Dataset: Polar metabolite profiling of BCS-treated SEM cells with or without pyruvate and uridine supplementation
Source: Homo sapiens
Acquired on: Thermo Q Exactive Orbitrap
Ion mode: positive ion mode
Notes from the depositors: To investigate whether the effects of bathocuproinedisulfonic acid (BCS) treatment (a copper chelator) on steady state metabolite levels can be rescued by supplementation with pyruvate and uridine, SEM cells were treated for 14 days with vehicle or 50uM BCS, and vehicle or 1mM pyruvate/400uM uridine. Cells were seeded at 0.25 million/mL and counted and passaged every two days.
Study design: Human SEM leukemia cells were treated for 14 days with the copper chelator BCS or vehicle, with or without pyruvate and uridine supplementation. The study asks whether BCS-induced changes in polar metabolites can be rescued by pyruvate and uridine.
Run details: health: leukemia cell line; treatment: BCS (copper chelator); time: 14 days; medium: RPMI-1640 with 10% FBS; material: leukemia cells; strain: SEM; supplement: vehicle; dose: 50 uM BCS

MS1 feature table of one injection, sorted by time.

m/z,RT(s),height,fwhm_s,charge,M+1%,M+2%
324.828,1114,1.3e5,11,-,-,-
526.715,1114,1.3e5,9,-,-,-
466.776,1114,1.1e5,9,-,-,-
528.778,1114,8.6e4,11,-,-,-
244.883,1114,7.9e4,12,-,-,-
488.759,1114,7.9e4,8,-,-,-
156.945,1114,7.2e4,14,-,-,-
632.675,1114,6.8e4,6,-,-,-
164.897,1114,6.6e4,15,-,-,-
550.760,1114,6.0e4,8,-,-,-
566.730,1114,5.9e4,9,-,-,-
590.776,1114,5.8e4,9,-,-,-
428.819,1114,5.8e4,9,-,-,-
610.692,1114,5.4e4,6,-,-,-
446.766,1114,5.3e4,8,-,-,-
650.712,1114,5.2e4,6,-,-,-
566.706,1114,5.2e4,8,-,-,-
460.743,1116,1.1e5,9,-,-,-
542.690,1116,1.1e5,12,-,-,-
444.794,1116,9.4e4,12,-,-,-
80.049,1116,7.9e4,101,-,-,-
406.773,1116,7.3e4,11,-,-,-
262.855,1116,5.6e4,20,-,-,-
604.688,1116,5.1e4,6,-,-,-
628.729,1116,4.5e4,8,-,-,-
338.804,1118,4.7e5,12,-,-,-
260.857,1118,2.3e5,17,-,-,-
218.865,1118,2.3e5,15,-,-,-
420.750,1118,2.1e5,14,-,-,-
382.794,1118,2.1e5,12,-,-,-
360.812,1118,1.4e5,17,-,-,-
340.802,1118,1.2e5,12,-,-,-
309.226,1118,1.0e5,110,-,-,-
344.838,1118,9.8e4,11,-,-,-
544.752,1118,9.4e4,15,-,-,-
482.750,1118,9.1e4,14,-,-,-
476.716,1118,8.6e4,25,-,-,-
176.866,1118,7.7e4,12,-,-,-
213.159,1118,6.9e4,101,-,-,-
115.094,1118,6.9e4,96,-,-,-
504.734,1118,6.8e4,9,-,-,-
429.237,1118,6.3e4,29,-,-,-
606.751,1118,6.1e4,14,-,-,-
384.792,1118,6.1e4,9,-,-,-
293.195,1118,5.6e4,95,-,-,-
666.687,1118,5.3e4,6,-,-,-
682.656,1118,5.3e4,25,-,-,-
766.637,1118,5.2e4,12,-,-,-
462.741,1118,4.9e4,8,-,-,-
544.687,1118,4.4e4,12,-,-,-
277.200,1118,4.2e4,93,-,-,-
582.705,1119,7.1e4,14,-,-,-
520.707,1119,6.8e4,23,-,-,-
644.704,1119,5.8e4,28,-,-,-
422.747,1119,5.7e4,19,-,-,-
744.660,1119,4.7e4,17,-,-,-
546.750,1119,4.5e4,9,-,-,-
362.810,1119,4.3e4,23,-,-,-
354.778,1121,3.1e5,23,-,-,-
250.050,1121,1.8e5,35,-,-,-
560.723,1121,1.2e5,22,-,-,-
176.867,1121,8.5e4,15,-,-,-
243.980,1121,4.3e4,25,-,-,-
211.169,1121,4.2e4,93,-,-,-
322.856,1121,4.1e4,12,-,-,-
232.841,1122,4.1e5,15,-,-,-
398.767,1122,2.0e5,23,-,-,-
180.871,1122,1.8e5,17,-,-,-
460.768,1122,1.2e5,22,-,-,-
356.776,1122,1.2e5,23,-,-,-
278.829,1122,1.0e5,15,-,-,-
498.724,1122,1.0e5,20,-,-,-
622.721,1122,8.1e4,22,-,-,-
172.919,1122,7.3e4,26,-,-,-
558.660,1122,7.2e4,26,-,-,-
536.682,1122,6.7e4,23,-,-,-
400.765,1122,6.7e4,25,-,-,-
438.721,1122,6.4e4,22,-,-,-
562.721,1122,4.3e4,23,-,-,-
276.830,1124,3.6e5,15,-,-,-
316.784,1124,2.5e5,17,-,-,-
376.786,1124,2.1e5,17,-,-,-
414.742,1124,1.6e5,17,-,-,-
234.839,1124,1.3e5,15,-,-,-
476.742,1124,1.3e5,14,-,-,-
138.919,1124,1.3e5,20,-,-,-
436.723,1124,1.2e5,25,-,-,-
576.697,1124,8.1e4,14,-,-,-
421.333,1124,7.3e4,105,-,-,-
378.784,1124,7.3e4,17,-,-,-
143.154,1124,7.3e4,102,-,-,-
416.740,1124,6.7e4,20,-,-,-
176.883,1124,6.6e4,14,-,-,-
169.086,1124,6.6e4,102,-,-,-
514.698,1124,5.6e4,17,-,-,-
500.722,1124,5.1e4,15,-,-,-
462.767,1124,4.4e4,22,-,-,-
452.320,1124,4.3e4,93,-,-,-
318.782,1124,4.1e4,12,-,-,-
370.752,1125,1.9e5,15,-,-,-
660.678,1125,8.5e4,19,-,-,-
372.750,1125,7.9e4,17,-,-,-
574.634,1125,6.7e4,17,-,-,-
638.695,1125,6.6e4,17,-,-,-
338.830,1125,5.6e4,17,-,-,-
478.740,1125,4.6e4,17,-,-,-
662.677,1125,4.4e4,19,-,-,-
538.680,1125,4.1e4,17,-,-,-
137.096,1125,4.1e4,95,-,-,-
438.786,1125,4.0e4,14,-,-,-
172.152,1127,1.0e5,104,-,-,-
598.680,1127,7.2e4,22,-,-,-
798.588,1127,5.8e4,15,-,-,-
698.631,1127,5.6e4,17,-,-,-
760.629,1127,5.5e4,19,-,-,-
636.632,1127,5.5e4,14,-,-,-
254.864,1127,5.3e4,22,-,-,-
782.612,1127,4.4e4,25,-,-,-
194.877,1127,4.3e4,26,-,-,-
578.695,1127,4.1e4,16,-,-,-
454.696,1127,4.1e4,16,-,-,-
492.690,1128,6.6e4,20,-,-,-
452.697,1128,6.5e4,19,-,-,-
676.648,1128,6.1e4,17,-,-,-
173.081,1130,1.5e5,108,-,-,-
371.313,1130,7.0e4,102,-,-,-
128.953,1133,2.7e5,9,-,-,-
120.055,1133,9.9e4,104,-,-,-
399.248,1135,1.0e5,101,-,-,-
343.143,1135,5.5e4,23,-,-,-
143.106,1135,5.5e4,99,-,-,-
363.170,1141,7.0e4,101,-,-,-
279.179,1141,4.5e4,98,-,-,-
226.180,1142,1.2e5,104,-,-,-
244.190,1142,9.1e4,102,-,-,-
172.133,1144,1.1e5,111,-,-,-
366.820,1145,4.1e4,17,-,-,-
266.865,1147,2.1e5,20,-,-,-
214.091,1147,6.2e4,95,-,-,-
388.802,1147,6.1e4,17,-,-,-
510.741,1147,4.2e4,11,-,-,-
239.148,1149,1.3e5,110,-,-,-
182.165,1149,5.3e4,93,-,-,-
235.169,1149,4.1e4,99,-,-,-
188.128,1149,4.1e4,92,-,-,-
228.195,1150,1.8e5,99,1,17,-
185.117,1150,6.0e4,92,-,-,-
306.857,1152,1.0e5,22,-,-,-
218.895,1153,5.2e4,44,-,-,-
312.899,1153,4.8e4,45,-,-,-
202.917,1153,4.4e4,28,-,-,-
372.828,1155,4.8e4,22,-,-,-
152.128,1156,9.7e4,99,-,-,-
117.091,1156,9.2e4,113,-,-,-
168.123,1156,8.4e4,101,-,-,-
191.127,1156,8.3e4,104,-,-,-
167.106,1156,7.8e4,105,-,-,-
181.122,1156,5.7e4,102,-,-,-
253.179,1156,5.6e4,99,-,-,-
186.149,1156,4.1e4,93,-,-,-
250.987,1158,6.3e4,99,-,-,-
139.050,1160,4.0e4,93,-,-,-
234.917,1161,5.1e5,6,-,-,-
274.910,1161,3.7e5,6,-,-,-
250.891,1161,2.9e5,19,-,-,-
168.946,1161,2.6e5,8,-,-,-
290.883,1161,2.4e5,11,-,-,-
340.880,1161,1.7e5,8,-,-,-
184.920,1161,1.4e5,30,-,-,-
356.854,1161,1.4e5,11,-,-,-
396.846,1161,9.3e4,9,-,-,-
140.971,1161,8.2e4,48,-,-,-
177.054,1161,6.4e4,102,-,-,-
180.964,1161,5.6e4,27,-,-,-
226.936,1161,5.1e4,44,-,-,-
334.872,1161,4.8e4,13,-,-,-
171.102,1166,5.4e4,95,-,-,-
390.876,1166,5.0e4,53,-,-,-
213.098,1169,1.1e5,93,-,-,-
97.991,1169,9.0e4,72,-,-,-
154.044,1170,1.0e5,108,-,-,-
180.044,1172,5.8e4,73,-,-,-
143.039,1178,2.0e5,69,-,-,-
162.929,1178,4.2e4,45,-,-,-
297.959,1181,7.3e4,39,-,-,-
169.122,1183,7.0e4,102,-,-,-
136.075,1183,4.8e4,98,-,-,-
362.896,1183,4.2e4,47,-,-,-
157.086,1183,4.0e4,89,-,-,-
139.123,1185,4.0e5,636,-,-,-
184.180,1185,1.2e5,101,-,-,-
139.018,1185,1.1e5,67,-,-,-
202.922,1185,8.2e4,47,-,-,-
223.096,1185,4.1e4,90,-,-,-
239.138,1186,2.0e5,96,1,18,-
239.127,1186,8.1e4,102,-,-,-
190.107,1186,5.2e4,99,-,-,-
172.096,1186,5.0e4,101,-,-,-
378.872,1186,4.6e4,52,-,-,-
125.096,1186,4.4e4,96,-,-,-
